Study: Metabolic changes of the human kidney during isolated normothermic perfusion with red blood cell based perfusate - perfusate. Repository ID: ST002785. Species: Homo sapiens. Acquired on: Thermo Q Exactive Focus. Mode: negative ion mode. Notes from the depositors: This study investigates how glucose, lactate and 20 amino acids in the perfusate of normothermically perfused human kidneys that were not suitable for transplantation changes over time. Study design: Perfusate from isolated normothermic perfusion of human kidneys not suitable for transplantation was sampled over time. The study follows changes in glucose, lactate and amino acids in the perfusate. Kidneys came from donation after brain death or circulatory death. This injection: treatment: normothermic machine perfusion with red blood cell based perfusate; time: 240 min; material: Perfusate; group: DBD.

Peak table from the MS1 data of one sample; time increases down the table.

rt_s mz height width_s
746 174.908 4.4e4 3
746 344.958 2.4e5 8
746 427.857 1.6e5 4
746 302.947 1.2e5 10
746 596.845 8.8e4 8
746 177.983 6.3e4 5
746 378.916 5.0e4 4
746 74.033 4.9e4 6
746 364.960 4.0e4 3
746 614.811 2.1e5 8
746 485.003 1.0e5 6
746 260.998 9.7e4 9
746 658.774 8.0e4 13
746 187.107 7.9e4 8
747 115.007 2.5e5 5
747 396.888 9.7e4 10
747 452.064 3.8e4 5
747 178.928 1.2e5 21
747 134.973 4.3e4 2
747 138.019 8.7e4 11
747 336.890 4.8e4 6
747 222.929 4.8e4 4
747 584.886 3.8e4 2
748 636.793 2.7e5 13
748 566.027 1.6e5 29
748 540.924 1.4e5 2
748 499.872 9.1e4 6
748 508.964 8.5e4 11
748 644.908 6.5e4 4
748 322.994 6.4e4 7
748 223.109 6.1e4 5
748 280.984 5.1e4 5
748 442.991 1.2e5 8
748 199.170 8.1e4 55
748 293.926 4.7e4 2
748 175.020 2.3e5 4
748 141.058 2.1e5 2
748 258.964 1.8e5 18
748 260.975 1.7e5 20
748 522.830 9.8e4 8
748 302.927 9.7e4 14
748 241.217 6.6e4 22
748 104.035 6.0e4 3
748 228.004 5.0e4 3
748 279.989 3.6e4 4
749 670.010 9.4e4 21
749 196.864 8.9e4 2
749 157.005 7.4e4 8
749 380.876 5.6e4 6
749 278.817 5.5e4 4
749 311.086 4.3e4 8
749 131.071 4.3e4 2
749 306.902 1.8e5 12
749 480.903 1.8e5 9
749 384.950 7.6e4 13
749 194.410 6.0e4 3
749 354.925 5.3e4 5
749 376.873 4.9e4 5
749 312.879 4.6e4 4
749 282.957 1.3e5 8
749 171.027 1.0e5 16
749 386.885 8.4e4 5
749 298.905 6.1e4 8
749 475.921 5.4e4 2
749 700.827 4.2e4 3
749 466.953 4.0e4 3
750 362.923 2.6e5 23
750 242.944 1.8e5 34
750 512.853 1.5e5 28
750 426.961 1.5e5 8
750 562.906 1.1e5 11
750 201.412 1.0e5 4
750 415.963 8.0e4 1
750 193.911 6.1e4 3
750 354.891 5.8e4 7
750 460.903 4.6e4 2
750 662.874 2.3e5 11
750 141.051 1.9e5 4
750 140.980 1.7e5 2
750 718.793 9.1e4 12
750 444.927 7.8e4 1
750 435.909 6.4e4 4
750 279.066 5.5e4 7
750 167.983 9.4e4 16
750 315.041 6.4e4 5
750 116.035 5.9e4 4
751 82.003 1.8e5 5
751 451.889 1.5e5 2
751 155.066 1.1e5 19
751 369.979 8.6e4 16
751 76.979 5.7e4 7
751 131.072 4.5e4 2
751 219.175 6.5e4 3
751 118.051 4.1e4 4
751 608.906 4.0e4 2
751 121.039 2.0e5 507
751 116.972 1.5e5 15
751 165.040 9.9e4 9
751 97.026 7.3e4 17
752 100.010 2.6e5 33
752 140.982 2.0e5 4
752 159.102 1.2e5 43
752 88.040 1.1e5 3
752 196.864 1.0e5 8
752 477.970 8.9e4 9
752 511.108 8.7e4 10
752 576.972 8.0e4 9
752 278.816 5.9e4 2
752 465.933 1.5e5 14
752 448.949 1.1e5 9
752 222.930 8.8e4 10
752 241.217 7.7e4 1
752 460.830 7.6e4 15
752 500.874 6.0e4 5
752 502.885 5.3e4 5
752 134.973 5.1e4 4
752 111.020 3.5e4 3
752 443.951 2.7e5 17
752 115.007 2.6e5 13
752 494.969 1.2e5 15
752 630.913 8.8e4 10
752 237.035 8.0e4 19
752 305.875 7.0e4 9
752 321.999 5.9e4 3
752 358.895 5.1e4 3
753 488.890 1.9e5 16
753 428.022 1.9e5 11
753 169.011 8.3e4 4
753 430.849 7.6e4 17
753 96.976 1.8e5 10
753 128.004 1.6e5 20
753 766.856 1.1e5 12
753 374.961 5.6e4 5
753 470.032 2.6e5 11
753 553.011 2.1e5 8
753 183.013 2.0e5 26
753 347.019 1.3e5 5
753 163.087 1.3e5 27
753 356.918 1.1e5 10
753 389.005 9.9e4 10
753 629.937 9.0e4 7
753 418.870 8.6e4 24
753 141.903 7.3e4 4
753 517.911 7.2e4 2
753 101.061 6.9e4 18
753 113.993 5.0e4 7
754 373.010 2.0e5 14
754 516.951 2.0e5 9
754 684.855 2.0e5 13
754 606.952 2.0e5 6
754 492.890 1.5e5 4
754 127.996 1.1e5 14
754 439.106 9.4e4 24
754 542.832 8.9e4 20
754 472.066 8.1e4 10
754 396.971 8.1e4 15
754 518.971 7.8e4 8
754 466.908 7.0e4 19
754 460.930 6.6e4 2
754 444.927 5.8e4 11
754 345.941 5.8e4 2
754 376.907 5.0e4 2
754 272.957 4.2e4 3
754 532.982 2.6e5 12
754 656.995 2.3e5 9
754 144.024 2.0e5 21
754 114.934 1.6e5 14
754 173.957 1.5e5 9
754 505.931 1.3e5 8
754 650.915 1.2e5 11
754 393.917 1.2e5 9
754 533.090 1.1e5 7
754 652.895 1.1e5 12
754 157.087 1.1e5 8
754 415.963 9.3e4 9
754 638.946 7.6e4 2
754 364.960 6.9e4 17
754 154.947 2.6e5 11
754 160.935 1.5e5 8
754 598.953 1.2e5 8
754 423.928 1.2e5 5
754 96.977 1.1e5 10
754 115.076 1.1e5 18
754 197.011 1.1e5 5
754 738.995 1.0e5 10
754 118.927 9.6e4 14
754 456.965 9.4e4 7
754 680.954 8.7e4 9
754 489.950 7.5e4 3
754 137.036 7.1e4 13
754 118.969 6.7e4 8
754 526.903 6.4e4 4
754 452.064 6.0e4 19
754 413.003 4.7e4 3
754 421.877 4.7e4 2
754 429.105 2.3e5 28
754 95.980 1.9e5 11
754 346.928 1.7e5 20
754 101.024 1.6e5 17
754 633.033 1.5e5 9
